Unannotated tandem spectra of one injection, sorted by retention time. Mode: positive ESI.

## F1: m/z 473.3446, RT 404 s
(81.0686,36)
(95.0872,30)
(142.0238,38)
(199.0797,38)
(200.9530,169)
(225.0743,29)
(231.1286,34)
(259.8358,43)
(264.2643,34)
(289.0908,27)
(301.1511,54)
(313.1479,28)
(347.2401,38)
(407.1005,30)
(407.3236,35)
(444.2693,33)
(465.4437,38)
(473.3456,999)

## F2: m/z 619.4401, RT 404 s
(200.9530,54)
(216.9283,58)
(238.9227,58)
(248.9812,49)
(309.9546,61)
(345.2391,52)
(352.9499,70)
(393.9752,64)
(413.9736,97)
(415.9739,113)
(455.9986,49)
(456.9957,55)
(475.9947,49)
(477.9918,126)
(540.0016,457)
(558.0159,66)
(617.6169,56)
(619.4390,999)

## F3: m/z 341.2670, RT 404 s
(81.0700,68)
(83.0850,70)
(86.0598,89)
(94.0735,70)
(107.0825,71)
(109.1055,79)
(111.1191,71)
(124.9993,73)
(139.1134,91)
(151.1464,66)
(158.9603,66)
(174.0513,102)
(183.1779,79)
(285.1851,86)
(298.2671,73)
(300.0068,102)
(339.3450,132)
(341.2662,999)

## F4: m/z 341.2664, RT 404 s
(80.0577,55)
(82.0643,58)
(85.0658,61)
(95.0848,140)
(97.1031,175)
(109.1008,61)
(110.1039,51)
(118.9714,54)
(122.1063,50)
(123.1151,84)
(124.9994,78)
(135.1189,53)
(177.1685,57)
(263.2648,54)
(297.1515,59)
(339.2483,59)
(339.3519,78)
(341.2672,999)

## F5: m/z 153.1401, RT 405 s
(96.0836,113)
(97.0722,35)
(111.0929,83)
(125.1090,48)
(153.1398,999)

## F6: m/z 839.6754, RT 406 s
(86.0963,189)
(158.9638,161)
(184.0728,999)
(204.0898,116)
(226.9523,803)
(264.2679,89)
(362.9284,172)
(430.9144,253)
(653.6199,97)
(654.6343,104)
(656.5980,463)
(657.5937,334)
(778.6108,90)
(779.6034,305)
(780.5912,512)
(781.5973,299)
(782.6010,151)
(837.6808,127)

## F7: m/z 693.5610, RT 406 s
(81.0728,58)
(83.0849,64)
(158.9670,74)
(216.9239,162)
(226.9498,268)
(240.0778,57)
(281.3039,52)
(284.2969,65)
(299.2506,56)
(326.2993,109)
(378.9120,58)
(534.5299,141)
(550.5240,123)
(551.5220,143)
(552.5355,999)
(553.5435,301)
(554.5403,87)
(691.6307,64)

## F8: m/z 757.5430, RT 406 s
(146.9817,629)
(184.0737,999)
(216.9225,40)
(226.9537,165)
(354.3080,41)
(478.3280,63)
(551.5010,163)
(552.5190,74)
(553.5073,42)
(570.5150,65)
(573.4808,220)
(573.5500,39)
(574.4902,59)
(697.4240,39)
(697.4819,143)
(698.4709,94)
(755.4498,74)
(757.5464,138)

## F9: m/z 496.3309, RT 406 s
(83.0638,45)
(90.9762,245)
(157.0835,44)
(158.9643,352)
(158.9977,38)
(159.9675,43)
(181.0849,39)
(184.8906,93)
(226.9520,508)
(240.2609,42)
(254.8999,42)
(311.2494,58)
(318.1945,51)
(429.2406,42)
(443.3795,39)
(494.2579,44)
(494.3050,48)
(496.3294,999)

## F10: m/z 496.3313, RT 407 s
(83.0605,38)
(90.9767,290)
(104.1082,52)
(109.1046,53)
(122.9492,39)
(128.9540,45)
(139.0752,40)
(158.9659,278)
(226.9522,327)
(244.8354,39)
(345.8435,45)
(405.3173,42)
(419.1761,46)
(434.3360,60)
(437.2664,38)
(452.3396,78)
(493.2671,46)
(496.3289,999)

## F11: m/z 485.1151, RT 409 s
(83.0603,625)
(90.9767,787)
(128.9543,387)
(156.9466,887)
(158.9650,999)
(216.9236,637)
(226.9531,450)
(256.2658,475)
(269.1593,337)
(284.8133,524)
(288.1616,325)
(389.3071,600)
(437.2616,874)
(438.2726,312)
(441.3151,375)
(467.3837,625)
(482.2473,425)
(483.3203,412)

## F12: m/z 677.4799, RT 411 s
(184.0747,105)
(200.9534,999)
(222.0402,55)
(226.9521,287)
(242.9373,63)
(262.8647,61)
(264.2665,91)
(292.2984,50)
(336.9287,192)
(397.3311,51)
(404.9117,87)
(536.4944,131)
(537.5618,68)
(544.0325,49)
(616.4691,54)
(673.6396,69)
(674.6265,99)
(677.4746,831)

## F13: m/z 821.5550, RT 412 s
(86.0970,79)
(104.1072,23)
(125.0032,33)
(145.0327,19)
(184.0738,999)
(185.0777,92)
(186.0770,42)
(200.9509,38)
(216.9214,31)
(226.9521,41)
(282.2803,20)
(300.2942,18)
(638.6196,33)
(640.6072,34)
(756.5549,27)
(764.5925,19)
(818.6937,25)
(821.5534,159)

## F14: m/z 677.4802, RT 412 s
(158.9638,75)
(200.9535,999)
(201.9572,94)
(264.2659,78)
(271.0235,65)
(309.2799,60)
(336.9279,165)
(404.9109,53)
(446.9136,76)
(536.5002,51)
(537.5057,52)
(618.3919,57)
(673.6304,77)
(674.4186,56)
(674.5185,84)
(674.6695,73)
(675.6583,61)
(677.4771,365)

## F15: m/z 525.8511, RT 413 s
(169.0621,52)
(184.8866,290)
(242.2423,57)
(247.2339,52)
(252.8811,53)
(259.2785,61)
(266.2799,54)
(273.8962,56)
(283.2520,83)
(286.2762,53)
(321.8604,52)
(346.1952,73)
(514.0463,64)
(518.3726,61)
(522.5918,188)
(523.3156,71)
(523.5344,54)
(525.8583,999)

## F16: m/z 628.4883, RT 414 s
(81.0709,83)
(90.9762,172)
(148.9362,63)
(184.8963,79)
(216.9432,72)
(222.0777,92)
(226.9524,72)
(227.0980,66)
(264.2748,66)
(308.9073,77)
(312.3112,77)
(340.3559,75)
(454.8416,63)
(497.3908,70)
(560.4996,999)
(561.5051,319)
(625.2148,83)
(625.3116,162)

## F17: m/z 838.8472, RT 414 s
(146.9801,139)
(158.9675,77)
(184.0749,358)
(185.0799,64)
(226.9524,999)
(264.2679,67)
(294.9435,161)
(339.2946,70)
(362.9229,382)
(430.9168,322)
(654.6204,111)
(656.5989,512)
(657.5887,123)
(658.5750,95)
(778.6088,162)
(780.5891,493)
(781.6022,319)
(836.6591,64)

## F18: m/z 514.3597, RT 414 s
(109.1047,187)
(128.9448,174)
(140.0693,179)
(200.9469,162)
(226.9529,366)
(256.2621,353)
(258.0295,179)
(268.2237,221)
(283.2604,315)
(302.8581,170)
(332.8537,196)
(389.2442,242)
(401.2630,187)
(430.1894,255)
(446.1322,166)
(511.3247,306)
(511.6063,225)
(512.5029,999)

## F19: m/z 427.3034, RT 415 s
(90.9755,999)
(120.0739,57)
(150.0418,103)
(158.9652,861)
(186.1071,49)
(190.0202,49)
(199.0962,49)
(207.1408,69)
(226.9612,57)
(232.1698,49)
(245.1536,64)
(253.1411,79)
(294.1168,72)
(301.0975,49)
(311.2974,61)
(324.2990,76)
(408.3398,45)
(427.3036,795)

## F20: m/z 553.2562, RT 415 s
(80.9480,31)
(90.9782,40)
(109.0774,26)
(128.9555,46)
(158.9628,25)
(184.8889,32)
(200.9557,25)
(226.9553,31)
(264.2718,36)
(285.1115,44)
(292.9615,29)
(352.7936,26)
(419.1852,49)
(420.1871,44)
(550.6268,194)
(551.3022,25)
(551.6317,110)
(553.2578,999)

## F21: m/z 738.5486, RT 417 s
(86.0958,59)
(104.1111,22)
(125.0005,48)
(158.9647,33)
(184.0737,945)
(185.0784,147)
(200.9486,34)
(226.9526,23)
(250.1740,24)
(264.9248,24)
(552.5113,27)
(558.4977,23)
(672.6306,70)
(673.5042,67)
(673.6370,30)
(735.5053,75)
(736.5139,85)
(738.5474,999)

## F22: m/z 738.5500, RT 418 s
(86.0955,82)
(125.0028,26)
(158.9646,19)
(184.0737,956)
(185.0786,90)
(186.0762,22)
(200.9496,43)
(364.9419,18)
(484.3136,23)
(558.4734,29)
(672.6124,46)
(673.4961,53)
(673.6258,31)
(682.4688,33)
(735.5209,85)
(736.5223,93)
(736.5992,24)
(738.5502,999)

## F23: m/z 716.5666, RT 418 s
(174.9531,90)
(184.0738,326)
(200.9502,100)
(226.9496,69)
(242.9385,99)
(252.2697,294)
(264.2687,999)
(265.2719,228)
(266.2822,71)
(282.2786,96)
(310.9254,67)
(378.9145,64)
(518.4945,139)
(519.5044,74)
(520.5085,63)
(536.5017,63)
(572.5079,54)
(579.5447,59)

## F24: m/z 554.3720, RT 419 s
(82.9431,27)
(124.0493,20)
(158.9617,33)
(200.9446,24)
(216.9229,50)
(226.9541,86)
(252.2673,52)
(264.2685,114)
(264.9237,28)
(280.2070,25)
(282.2893,40)
(290.2510,24)
(299.2090,24)
(478.3272,23)
(506.2559,25)
(551.3621,37)
(551.6296,102)
(554.3716,999)

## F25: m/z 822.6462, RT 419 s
(98.9833,58)
(158.9646,47)
(184.0727,764)
(185.0781,260)
(186.0787,82)
(226.9516,162)
(252.2746,78)
(264.2666,55)
(301.2855,60)
(552.5433,50)
(638.6107,78)
(640.5985,56)
(694.5197,50)
(697.4771,79)
(756.5683,126)
(757.5676,52)
(764.5984,78)
(822.6399,999)

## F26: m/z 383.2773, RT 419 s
(151.0249,88)
(184.8902,75)
(295.1436,80)
(323.2460,125)
(323.3189,83)
(341.2474,127)
(360.8347,101)
(366.3260,86)
(381.2288,78)
(381.3068,93)
(383.2762,999)

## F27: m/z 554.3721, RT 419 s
(128.9561,15)
(148.0354,19)
(216.9216,89)
(226.9543,38)
(252.2675,46)
(264.2667,175)
(265.2674,34)
(282.2810,45)
(283.2603,29)
(298.2780,15)
(311.2971,28)
(420.0687,18)
(518.4910,26)
(551.5621,15)
(551.6342,74)
(552.4318,14)
(552.6597,17)
(554.3726,999)

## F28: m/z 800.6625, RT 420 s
(79.0542,70)
(83.0844,85)
(184.0731,999)
(185.0798,87)
(200.9523,123)
(226.9534,176)
(252.2728,233)
(264.2685,633)
(265.2728,314)
(282.2733,160)
(320.8665,145)
(356.3499,115)
(590.5957,94)
(602.5845,240)
(603.5936,84)
(620.5964,118)
(621.6041,97)
(738.5430,120)

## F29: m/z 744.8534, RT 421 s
(83.0591,53)
(109.1012,96)
(121.1031,69)
(184.0741,315)
(200.9525,999)
(226.9505,122)
(268.9396,71)
(336.9260,327)
(404.8433,53)
(404.9182,108)
(576.5176,50)
(605.5435,137)
(606.5612,125)
(673.6279,50)
(684.4589,55)
(741.4752,55)
(741.5284,76)
(742.4774,55)

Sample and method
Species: Prevotella disiens
Instrument: maXis
Preparation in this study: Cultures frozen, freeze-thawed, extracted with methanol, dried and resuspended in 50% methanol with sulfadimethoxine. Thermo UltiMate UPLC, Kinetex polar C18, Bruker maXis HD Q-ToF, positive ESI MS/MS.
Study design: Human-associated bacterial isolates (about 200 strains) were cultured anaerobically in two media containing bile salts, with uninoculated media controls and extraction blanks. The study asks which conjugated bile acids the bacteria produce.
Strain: Prevotella disiens DNF00882
Material: bacterial culture
Extract: methanol
Medium: fecal culture medium with bile salts
Method: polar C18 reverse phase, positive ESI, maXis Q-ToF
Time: 72 h anaerobic incubation
Title: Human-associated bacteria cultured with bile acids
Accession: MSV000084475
